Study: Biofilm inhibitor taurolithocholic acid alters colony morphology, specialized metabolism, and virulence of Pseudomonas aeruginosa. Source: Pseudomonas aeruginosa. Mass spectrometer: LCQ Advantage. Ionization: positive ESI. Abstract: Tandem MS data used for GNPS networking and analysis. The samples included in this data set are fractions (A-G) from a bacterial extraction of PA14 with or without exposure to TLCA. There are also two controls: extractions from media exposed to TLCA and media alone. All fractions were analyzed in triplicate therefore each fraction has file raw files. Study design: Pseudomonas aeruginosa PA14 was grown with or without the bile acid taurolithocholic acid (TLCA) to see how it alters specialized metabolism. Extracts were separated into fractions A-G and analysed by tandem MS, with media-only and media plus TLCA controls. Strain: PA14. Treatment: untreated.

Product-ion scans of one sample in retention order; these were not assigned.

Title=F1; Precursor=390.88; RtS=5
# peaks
149.13 ... 100
166.03 ... 9
166.77 ... 32
259.25 ... 3
260.55 ... 10
278.74 ... 38

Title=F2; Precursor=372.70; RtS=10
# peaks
259.86 ... 7
284.60 ... 5
285.51 ... 11
353.74 ... 8
355.85 ... 90
356.87 ... 100
372.75 ... 12

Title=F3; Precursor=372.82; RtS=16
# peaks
146.58 ... 10
259.07 ... 3
354.73 ... 6
355.91 ... 100
356.84 ... 31

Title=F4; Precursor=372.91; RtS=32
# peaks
129.38 ... 7
285.73 ... 8
286.99 ... 24
355.76 ... 61
356.80 ... 100

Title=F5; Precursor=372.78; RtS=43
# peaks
146.84 ... 2
258.76 ... 5
267.32 ... 6
269.69 ... 5
285.81 ... 16
286.58 ... 5
355.87 ... 100
356.87 ... 67

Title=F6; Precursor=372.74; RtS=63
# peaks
285.45 ... 10
354.98 ... 8
355.83 ... 100
356.90 ... 81

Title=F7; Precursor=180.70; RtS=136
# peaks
104.78 ... 11
117.78 ... 14
122.88 ... 19
135.12 ... 37
146.46 ... 8
148.35 ... 65
162.85 ... 100
163.71 ... 17
165.63 ... 17
166.46 ... 42

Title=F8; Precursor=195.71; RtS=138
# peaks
150.81 ... 14
151.88 ... 9
163.01 ... 15
163.79 ... 95
168.72 ... 28
178.12 ... 23
179.89 ... 11
180.77 ... 17
181.51 ... 100
195.34 ... 44

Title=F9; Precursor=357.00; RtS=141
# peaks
129.80 ... 19
146.87 ... 38
182.96 ... 14
210.88 ... 49
241.92 ... 8
243.99 ... 100
267.01 ... 6
286.81 ... 5
310.72 ... 8
322.20 ... 5

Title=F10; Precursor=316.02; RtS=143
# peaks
154.83 ... 21
170.83 ... 48
198.79 ... 100
215.00 ... 30
217.08 ... 28
239.09 ... 28
276.92 ... 21
286.54 ... 13
288.16 ... 14
296.70 ... 18

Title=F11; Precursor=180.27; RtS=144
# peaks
86.73 ... 4
104.85 ... 8
116.49 ... 4
120.51 ... 4
134.97 ... 16
136.66 ... 7
148.94 ... 7
151.88 ... 9
162.13 ... 22
162.75 ... 100

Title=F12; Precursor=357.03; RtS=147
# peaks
129.90 ... 7
146.86 ... 27
182.74 ... 6
210.73 ... 54
225.20 ... 9
244.01 ... 100
282.41 ... 4
321.30 ... 4
338.23 ... 7
339.94 ... 6

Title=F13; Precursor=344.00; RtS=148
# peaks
117.79 ... 32
208.78 ... 17
226.77 ... 6
230.15 ... 6
264.36 ... 7
279.26 ... 5
307.36 ... 7
314.42 ... 9
325.22 ... 8
325.91 ... 100

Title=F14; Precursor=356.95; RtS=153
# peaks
129.97 ... 10
145.91 ... 6
146.86 ... 37
182.57 ... 6
210.84 ... 54
243.00 ... 7
244.00 ... 100
296.56 ... 9
311.35 ... 11
340.06 ... 7

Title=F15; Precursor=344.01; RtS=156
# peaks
117.86 ... 24
175.87 ... 28
209.04 ... 90
210.77 ... 19
215.09 ... 13
230.23 ... 21
280.06 ... 30
307.89 ... 17
325.88 ... 100
332.32 ... 23

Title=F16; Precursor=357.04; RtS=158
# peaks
129.95 ... 4
146.86 ... 25
182.96 ... 11
210.38 ... 10
210.98 ... 63
243.97 ... 100
285.65 ... 3
315.29 ... 5
338.97 ... 9
339.82 ... 4

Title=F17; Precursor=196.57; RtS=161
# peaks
135.61 ... 7
150.91 ... 4
152.88 ... 6
153.86 ... 5
163.09 ... 10
163.73 ... 100
177.92 ... 3
178.77 ... 13
180.01 ... 4
181.39 ... 68

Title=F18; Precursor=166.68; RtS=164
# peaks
104.92 ... 40
106.70 ... 25
130.87 ... 21
133.51 ... 16
134.83 ... 34
138.90 ... 45
147.91 ... 20
148.77 ... 100
152.63 ... 40
166.35 ... 22

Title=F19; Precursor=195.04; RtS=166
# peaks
130.54 ... 12
132.72 ... 27
150.78 ... 31
151.76 ... 18
161.69 ... 10
162.83 ... 60
166.78 ... 23
176.83 ... 34
180.49 ... 100
194.89 ... 7

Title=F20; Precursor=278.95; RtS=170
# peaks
148.83 ... 42
151.03 ... 5
165.78 ... 15
166.81 ... 27
171.68 ... 4
196.52 ... 11
197.83 ... 6
204.58 ... 100
233.12 ... 24
278.77 ... 4

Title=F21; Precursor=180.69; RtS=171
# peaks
58.62 ... 6
104.87 ... 28
122.90 ... 6
145.12 ... 5
148.00 ... 7
148.70 ... 17
152.92 ... 12
162.75 ... 100
166.68 ... 13
180.80 ... 18

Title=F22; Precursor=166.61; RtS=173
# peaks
104.78 ... 97
106.78 ... 6
120.89 ... 12
133.90 ... 9
134.72 ... 76
137.88 ... 7
148.58 ... 71
149.80 ... 9
152.49 ... 100
166.71 ... 38

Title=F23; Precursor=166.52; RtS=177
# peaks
104.86 ... 90
106.64 ... 28
120.06 ... 93
134.52 ... 14
138.19 ... 42
148.12 ... 44
148.73 ... 68
150.76 ... 16
151.62 ... 54
152.71 ... 100

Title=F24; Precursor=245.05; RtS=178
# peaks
156.76 ... 10
174.73 ... 8
180.94 ... 100
198.65 ... 15
201.05 ... 2
203.72 ... 3
222.39 ... 14
227.06 ... 19
227.80 ... 8
231.46 ... 2

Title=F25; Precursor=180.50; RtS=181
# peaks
74.86 ... 6
122.44 ... 24
136.67 ... 9
146.71 ... 9
148.82 ... 18
152.69 ... 3
158.31 ... 10
162.84 ... 100
166.70 ... 8
180.28 ... 9

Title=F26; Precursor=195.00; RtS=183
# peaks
88.70 ... 20
132.93 ... 43
137.94 ... 32
150.60 ... 8
159.04 ... 13
161.64 ... 9
166.70 ... 38
176.88 ... 53
179.98 ... 100
180.71 ... 22

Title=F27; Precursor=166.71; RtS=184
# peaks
104.84 ... 37
106.93 ... 12
119.35 ... 17
120.01 ... 54
133.54 ... 6
134.62 ... 24
138.61 ... 10
148.73 ... 43
151.16 ... 13
152.69 ... 100

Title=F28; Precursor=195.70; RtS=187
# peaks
88.87 ... 23
132.64 ... 48
151.08 ... 13
162.80 ... 54
163.84 ... 100
176.82 ... 37
178.87 ... 14
180.42 ... 44
181.31 ... 72
195.51 ... 52

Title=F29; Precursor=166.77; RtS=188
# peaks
104.70 ... 20
106.09 ... 6
120.03 ... 100
123.57 ... 5
130.77 ... 10
134.66 ... 14
148.78 ... 27
151.84 ... 8
152.59 ... 46
166.92 ... 26

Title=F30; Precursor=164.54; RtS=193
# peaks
117.58 ... 15
119.76 ... 12
122.79 ... 15
131.78 ... 10
132.66 ... 56
133.64 ... 62
136.64 ... 20
146.72 ... 21
149.73 ... 100
150.51 ... 39
